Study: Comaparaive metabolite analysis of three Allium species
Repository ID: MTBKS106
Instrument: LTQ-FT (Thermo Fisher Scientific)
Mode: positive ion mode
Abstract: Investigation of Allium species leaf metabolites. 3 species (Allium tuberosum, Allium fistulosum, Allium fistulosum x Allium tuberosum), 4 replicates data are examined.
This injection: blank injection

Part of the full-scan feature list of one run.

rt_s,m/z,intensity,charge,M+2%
2019,235.180,3.1e5,-,-
2019,224.012,1.5e5,-,-
2023,224.012,1.4e5,-,-
2026,223.064,6.3e4,-,-
2032,241.074,3.6e5,-,-
2032,242.074,5.6e4,-,-
2034,224.012,1.5e5,-,-
2038,317.090,5.4e4,-,-
2038,236.184,5.4e4,-,-
2039,463.130,9.4e4,-,-
2041,224.012,1.5e5,-,-
2047,241.075,3.3e5,-,-
2047,235.180,3.2e5,-,-
2047,377.041,6.4e4,1,-
2049,224.012,1.5e5,-,-
2049,380.033,1.5e5,-,-
2049,316.092,9.7e4,-,-
2049,223.064,7.0e4,-,-
2056,241.075,3.4e5,1,13
2056,609.289,9.6e4,-,-
2065,224.012,1.6e5,1,-
2067,235.180,3.1e5,-,-
2069,609.258,6.4e4,-,-
2071,241.074,3.7e5,-,-
2073,282.101,1.6e5,-,-
2077,377.041,6.4e4,-,-
2088,235.180,3.3e5,1,-
2090,810.400,7.9e4,-,-
2093,224.012,1.6e5,-,-
2099,282.101,1.7e5,-,-
2099,243.071,6.5e4,-,-
2099,223.064,5.9e4,-,-
2103,534.052,1.1e5,-,-
2105,242.074,5.9e4,-,-
2108,241.074,4.0e5,-,-
2110,235.180,3.3e5,-,-
2110,317.090,6.8e4,-,-
2112,390.111,6.5e4,-,-
2116,224.012,1.6e5,-,-
2118,282.101,1.6e5,-,-
2118,810.433,6.0e4,-,-
2119,223.064,7.2e4,-,-
2121,608.071,8.3e4,-,-
2121,264.090,6.0e4,-,-
2123,224.012,1.4e5,-,-
2131,242.074,6.3e4,-,-
2133,241.074,3.9e5,-,-
2133,223.064,7.2e4,-,-
2136,224.012,1.6e5,-,-
2136,316.092,1.2e5,1,13
2140,224.012,1.4e5,-,-
2142,223.064,6.2e4,-,-
2146,241.075,3.6e5,1,17
2146,235.180,3.4e5,1,-
2159,377.041,7.4e4,1,-
2163,224.012,9.6e4,-,-
2165,380.032,1.8e5,-,-
2172,235.180,3.8e5,-,-
2179,224.012,7.4e4,-,-
2185,235.180,3.6e5,-,-
2185,266.232,5.5e4,-,-
2195,254.089,6.5e5,-,-
2195,609.290,9.6e4,-,-
2196,254.089,9.2e5,-,-
2198,253.086,7.4e6,1,1
2198,605.088,2.0e5,1,-
2198,1123.675,5.5e4,1,-
2200,315.094,3.8e5,-,-
2200,861.358,1.9e5,1,-
2200,505.148,1.0e5,1,-
2200,505.177,7.2e4,-,-
2200,435.063,6.3e4,-,-
2200,532.123,5.6e4,-,-
2201,253.086,7.5e6,1,1
2201,505.164,2.3e6,1,4
2201,254.089,1.3e6,1,-
2201,658.162,1.8e5,2,-
2201,506.158,6.1e4,-,-
2203,266.232,1.3e5,-,-
2206,249.206,1.1e5,-,-
2210,253.087,1.2e6,-,-
2211,266.232,2.5e5,1,-
2211,249.206,1.6e5,-,-
2211,280.248,5.4e4,-,-
2216,235.180,3.3e5,-,-
2216,266.232,2.1e5,-,-
2217,317.091,5.3e4,-,-
2219,315.094,5.7e5,-,-
2221,380.032,2.0e5,-,-
2221,236.184,5.6e4,-,-
2222,224.012,7.7e4,-,-
2227,235.180,3.8e5,1,-
2227,249.206,8.1e4,-,-
2230,224.012,8.3e4,-,-
2241,235.181,3.2e5,-,-
2241,266.232,5.6e4,-,-
2246,317.090,8.1e4,-,-
2248,235.181,3.4e5,-,-
2269,235.180,4.1e5,-,-
2269,609.261,6.4e4,1,-
